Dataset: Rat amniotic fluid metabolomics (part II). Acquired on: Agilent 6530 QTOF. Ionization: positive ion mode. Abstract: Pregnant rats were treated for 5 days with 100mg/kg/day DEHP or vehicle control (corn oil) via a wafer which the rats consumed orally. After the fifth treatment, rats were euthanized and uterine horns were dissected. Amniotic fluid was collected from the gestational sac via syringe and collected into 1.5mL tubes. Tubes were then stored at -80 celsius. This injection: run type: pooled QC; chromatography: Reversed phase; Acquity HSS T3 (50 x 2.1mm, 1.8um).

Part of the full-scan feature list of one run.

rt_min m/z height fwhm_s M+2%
23.49 174.958 8.0e3 21 -
23.49 917.718 7.4e3 9 -
23.49 694.521 6.1e3 3 -
23.49 672.535 6.0e3 3 -
23.49 169.985 5.1e3 23 -
23.49 176.953 5.0e3 21 -
23.49 617.468 4.7e3 8 -
23.49 144.974 4.3e3 6 -
23.50 840.570 1.8e4 4 23
23.50 818.584 1.1e4 4 -
23.50 568.428 1.0e4 5 22
23.50 139.987 3.9e3 29 -
23.51 679.491 1.2e4 5 17
23.51 127.957 7.9e3 17 -
23.51 158.012 4.8e3 40 -
23.52 687.543 7.0e3 4 -
23.52 717.551 6.9e3 3 -
23.52 378.254 6.4e3 4 -
23.52 363.250 5.1e3 5 -
23.52 588.434 4.5e3 4 -
23.52 739.531 4.2e3 4 -
23.52 144.977 3.9e3 20 -
23.53 485.361 2.7e4 4 9
23.53 566.449 6.8e3 3 -
23.53 709.522 6.1e3 4 20
23.53 461.360 5.1e3 4 -
23.54 821.563 1.5e4 2 -
23.54 411.767 1.1e4 9 -
23.54 886.546 9.1e3 4 -
23.54 506.361 8.5e3 5 -
23.54 445.366 7.8e3 3 -
23.54 892.560 7.0e3 4 -
23.54 856.578 6.2e3 7 -
23.54 485.752 5.5e3 3 -
23.54 904.522 5.4e3 4 -
23.54 427.320 5.0e3 4 -
23.54 812.579 4.8e3 15 -
23.54 897.516 4.5e3 4 -
23.54 472.754 4.3e3 3 -
23.54 805.566 1.0e4 4 -
